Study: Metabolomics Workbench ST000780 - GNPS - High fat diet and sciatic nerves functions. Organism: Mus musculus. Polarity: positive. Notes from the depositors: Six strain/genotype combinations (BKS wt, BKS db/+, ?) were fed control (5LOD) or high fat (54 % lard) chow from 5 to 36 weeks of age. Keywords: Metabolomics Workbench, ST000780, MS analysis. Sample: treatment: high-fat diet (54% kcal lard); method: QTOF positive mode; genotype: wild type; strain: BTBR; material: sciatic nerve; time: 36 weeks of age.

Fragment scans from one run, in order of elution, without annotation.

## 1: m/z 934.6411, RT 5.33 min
strong (>30%): 749.4265 934.6382
medium (5-30%): 415.1751 471.2384 527.3011 563.2281 581.2383 583.3635 619.2894 637.3015 639.4250 675.3534 693.3634 731.4159 787.4767 805.4888 861.5525
weak (<5%): 219.1744 843.5398 899.6019 917.6162 931.6466

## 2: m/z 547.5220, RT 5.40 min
strong (>30%): 210.1851 427.0160 547.5165
medium (5-30%): 59.0645 100.1128 227.2176 237.0874 324.9038 413.3262 467.4145 513.4922 530.3742 530.4857
weak (<5%): 56.0569 83.0874 123.0845 217.0169 227.2054 529.3931

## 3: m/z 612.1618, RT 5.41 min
strong (>30%): 223.0654 281.0522 297.0818 355.0699 595.1314 612.1693
medium (5-30%): 207.0363 267.0034 299.0624 373.0858 457.0139 487.0556 593.4555
weak (<5%): 104.1051 184.0836 191.0036 195.0371 207.0636 265.0187 266.1508 267.0160 355.0995 357.0570 371.0994

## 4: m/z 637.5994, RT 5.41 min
strong (>30%): 637.5997
medium (5-30%): 59.0656 366.2408 541.3629 547.5037 547.5227 620.4518 620.4904
weak (<5%): 59.0598 104.1087 195.0320 227.2134

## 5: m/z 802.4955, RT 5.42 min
strong (>30%): 608.4631 802.4963
medium (5-30%): 184.0731 590.4506 601.5211
weak (<5%): 601.4962 602.5086 687.6305 740.5424 784.5728 784.6110

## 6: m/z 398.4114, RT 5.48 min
strong (>30%): 59.0624
medium (5-30%): 340.3524 398.4055
weak (<5%): 58.8888 100.1160 121.0970 151.0317 338.2721 381.1795 381.3749

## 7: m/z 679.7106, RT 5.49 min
strong (>30%): 184.0734 340.3585
medium (5-30%): 59.0631 185.0766
weak (<5%): 124.9981 186.0901 472.2258 550.4983 570.3474 677.3312 677.3753

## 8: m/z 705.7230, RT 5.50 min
strong (>30%): 184.0732 340.3582 366.3741 705.7145
medium (5-30%): 185.0766 331.3318 349.3478
weak (<5%): 121.1047 124.9995 186.0757 195.0357 247.2368 268.2652 282.2749 339.2579 562.4911 687.5587

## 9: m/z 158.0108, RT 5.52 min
strong (>30%): 98.9762
medium (5-30%): 54.9893 71.9514 129.0656 142.0670

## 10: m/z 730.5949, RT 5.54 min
strong (>30%): 730.5944
medium (5-30%): 264.2699 265.2714 492.4798 550.5440 654.5275 672.5425 712.5994
weak (<5%): 59.0630 195.0335 252.2712 253.2742 266.2780 282.2789 285.2947 417.2357 474.4389 474.4617 474.4818 476.2761 476.2970 531.5356 532.5310 532.5553 548.5365 549.5427 549.5746 550.5793 568.5651 589.4842 654.5847 695.5637 698.5065 710.3204 711.5746 713.5431

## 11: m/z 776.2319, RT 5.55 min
strong (>30%): 355.0707 371.1014 776.2308
medium (5-30%): 223.0641 267.0002 281.0518 297.0810 341.0179 429.0887 445.1197 503.1064 519.1375 741.1966
weak (<5%): 73.0471 147.0660 149.0447 184.0722 207.0318 221.0860 265.0179 285.0056 299.0645 315.0957 324.9880 326.9774 359.0271 389.1098 415.0353 590.5145 591.5256 593.1628 725.1614 773.7441

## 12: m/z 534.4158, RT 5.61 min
strong (>30%): 88.0766 195.0359 534.4180
medium (5-30%): 70.0678 196.0362 313.2761 397.0433 447.3515
weak (<5%): 100.1158 116.9697 134.9786 475.3510

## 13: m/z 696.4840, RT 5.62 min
strong (>30%): 679.4531 696.4794
medium (5-30%): 119.0862 545.3783 661.4487
weak (<5%): 133.0621 279.1190 383.3280 411.3073 511.3937 529.3990 573.3878 581.5430 581.5750 679.5129

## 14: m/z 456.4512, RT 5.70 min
strong (>30%): 59.0632 232.9862 456.4566
medium (5-30%): 70.0677 85.0301 292.0210 316.9179 330.9231 358.9553 368.3194 397.3319 438.3940 439.2721 439.3619
weak (<5%): 149.0267 293.1373 352.0869 368.2882 421.2572 421.2774

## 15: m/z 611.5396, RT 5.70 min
strong (>30%): 611.5419
medium (5-30%): 59.0624 195.0333 439.2036 495.2626 551.3345 594.4225
weak (<5%): 57.0722 60.0605 60.0692 95.0876 97.0988 184.0784 289.2862 383.1434 426.3970 533.8640 593.4432 593.4715 593.5110

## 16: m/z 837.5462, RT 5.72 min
strong (>30%): 577.5150 652.5397 696.5059 837.5374
medium (5-30%): 651.5372 737.6105 739.6223 779.5399
weak (<5%): 184.0745 195.0354 262.2561 354.2777 385.2736 386.2743 400.3074 557.5536 575.5599 606.5755 607.5515 623.5104 640.6004 643.3302 649.5398 695.4888 755.6240 757.6428 779.5155 779.6099 819.5394 820.5923

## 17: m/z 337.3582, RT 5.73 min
strong (>30%): 279.0913 337.3596
medium (5-30%): 59.0626 116.9736 130.8918 174.9238 195.0377 201.0404 216.9485 256.9643 277.0286
weak (<5%): 126.0894 238.0840 277.0486

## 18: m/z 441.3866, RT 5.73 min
strong (>30%): 59.0632 195.0463 380.9692 383.3056
medium (5-30%): 295.1703 383.3336 424.2411 424.2760 424.3996
weak (<5%): 69.0420 247.1961

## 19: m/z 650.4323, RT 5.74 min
strong (>30%): 650.4294
medium (5-30%): 100.1138 633.4634
weak (<5%): 83.0843 184.0704 195.0421 351.2128 351.2369 439.2067 495.2635 551.3135 551.3508 633.4896

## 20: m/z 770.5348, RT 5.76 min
strong (>30%): 770.5424
medium (5-30%): 339.2896 585.5261 599.5026 627.5294
weak (<5%): 135.1170 184.0737 185.0790 262.0527 265.2494 290.2842 313.2705 316.2652 334.2747 337.2723 363.2889 419.2581 432.2547 506.2846 549.4904 549.5015 577.5204 581.5337 590.5540 625.5330 626.5118 626.5260 752.5247 752.5991 753.4673 753.5022 753.5641 768.1041

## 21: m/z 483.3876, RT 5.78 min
strong (>30%): 483.3851
medium (5-30%): 117.0365 199.1157 409.3426
weak (<5%): 61.0121 85.0999 99.0264 99.0369 109.1008 143.0907 195.0330 283.1763 409.3838 427.3539

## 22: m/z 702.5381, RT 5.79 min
strong (>30%): 184.0723 282.2798 308.2950 576.5065
medium (5-30%): 185.0765 280.2633 700.3143
weak (<5%): 86.0983 124.9991 166.0641 195.0360 281.0561 429.0931 559.4926 575.4916 649.5093 654.5547 685.5219 700.5909

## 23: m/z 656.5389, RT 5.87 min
strong (>30%): 656.5394
medium (5-30%): 59.0628 195.0349 281.0066 309.0399 591.3732 621.4099 639.4385
weak (<5%): 76.0229 119.0819 282.2729 282.2856 297.0123 309.0582 327.0610 337.0782 413.3083 579.3405 581.4623 581.4799 591.3513

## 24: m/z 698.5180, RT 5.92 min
strong (>30%): 413.3270 529.3892 547.4001 681.4729
medium (5-30%): 119.0861 267.2686
weak (<5%): 111.0447 129.0548 135.0807 249.2578 395.3166 545.3845 561.3795

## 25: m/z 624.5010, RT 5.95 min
strong (>30%): 624.4996
medium (5-30%): 122.0281 184.0752 340.2704 360.2513 368.2588 386.2697 589.4755 607.4739 607.5067
weak (<5%): 76.0227 186.0829 195.0368 247.2419 265.2565 340.2849 342.2382 342.2572 606.4644

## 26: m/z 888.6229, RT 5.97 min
strong (>30%): 830.5681 888.6102
medium (5-30%): 184.0727 628.5339 703.5687 756.6234 774.6358 854.5877
weak (<5%): 574.5546 575.5595 576.5542 592.5710 594.5722 603.5345 604.5331 611.5375 627.5355 679.5648 703.6472 754.6120 755.6251 772.6327 789.5222 789.5501 790.6431 828.5120 836.5895 870.6281 871.6007

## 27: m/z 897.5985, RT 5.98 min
strong (>30%): 703.5718
medium (5-30%): 184.0733 897.6014

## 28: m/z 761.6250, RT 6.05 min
strong (>30%): 184.0738 703.5734
weak (<5%): 185.0772 576.5089 604.5377 620.5325

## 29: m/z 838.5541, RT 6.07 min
strong (>30%): 653.5483 838.5518
medium (5-30%): 697.5178
weak (<5%): 651.5329 652.5358

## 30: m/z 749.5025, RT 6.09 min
strong (>30%): 564.5433
medium (5-30%): 563.5393
weak (<5%): 184.0734 185.0765 340.2929 341.2955 353.2871 623.5016

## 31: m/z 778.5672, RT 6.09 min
strong (>30%): 593.5418
medium (5-30%): 591.5334 592.5370

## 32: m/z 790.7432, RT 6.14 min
strong (>30%): 369.3528 404.3900 605.5438
medium (5-30%): 603.5339 604.5334 649.5165
weak (<5%): 184.0731 386.3783 387.3619 591.5366 790.7443

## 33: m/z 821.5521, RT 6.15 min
strong (>30%): 821.5507
medium (5-30%): 338.3072 339.3040 385.2738 386.2768 678.5516 739.6405 741.6376
weak (<5%): 131.0823 184.0749 185.0742 187.1363 311.2366 436.2822 437.2941 576.5201 578.5153 579.5317 603.5506 604.5319 605.5505 636.5312 636.5499 636.5859 677.5443 706.5336 739.5460 739.5880 739.6064 741.5546 741.5930 763.5471 803.5540 803.6476 804.5448 804.5934

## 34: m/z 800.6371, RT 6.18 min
strong (>30%): 627.5351 701.5730 765.6476 782.6475
medium (5-30%): 118.0845 184.0741 186.0808 264.2688 341.3058 562.5353 577.5281 587.5242 587.5437 615.5146 615.5464 620.6027 638.6013 683.5737 724.5541 740.4705 740.5300 742.5746 783.5778 783.6581
weak (<5%): 59.0615 185.0764 207.9992 262.2502 280.2576 521.4961 547.4855 585.5807 603.5215 627.5726 713.4448 782.6829

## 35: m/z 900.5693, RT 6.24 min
strong (>30%): 706.5364 900.5627
medium (5-30%): 184.0726
weak (<5%): 732.5552 768.6335 866.5958

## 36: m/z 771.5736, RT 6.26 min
strong (>30%): 582.5430 771.5715
medium (5-30%): 184.0731 580.5370 581.5388 628.5359 754.5522
weak (<5%): 185.0756 254.2528 312.2574 328.2966 329.2849 337.2777 338.2758 574.4894 579.5360 592.4952 592.5162 627.5261 753.5609 753.5888

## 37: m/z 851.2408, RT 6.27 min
strong (>30%): 851.2533
medium (5-30%): 281.0529 355.0692 356.0722 371.1003 372.1022 429.0885 430.0834 445.1211 446.1251 503.1271 816.2369
weak (<5%): 207.0319 221.0874 222.0815 223.0648 266.9936 282.0518 296.1137 297.0804 298.0793 341.0164 341.0271 342.0240 415.0357 430.1207 504.1043 504.1404 520.1254 520.1559 577.1166 578.1562 579.5280 593.1636 764.4829 816.1979

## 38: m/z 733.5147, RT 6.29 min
strong (>30%): 184.0736
medium (5-30%): 185.0765 731.2048
weak (<5%): 86.0978 125.0003

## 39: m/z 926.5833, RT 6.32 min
strong (>30%): 732.5530
medium (5-30%): 184.0734 926.5825

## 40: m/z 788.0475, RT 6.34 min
strong (>30%): 603.5305
medium (5-30%): 184.0718 579.5297
weak (<5%): 59.0606 95.0877 265.2525 339.2910 352.2833 579.5608 601.5201 602.5469 603.5901 605.5560 729.5911 769.6409
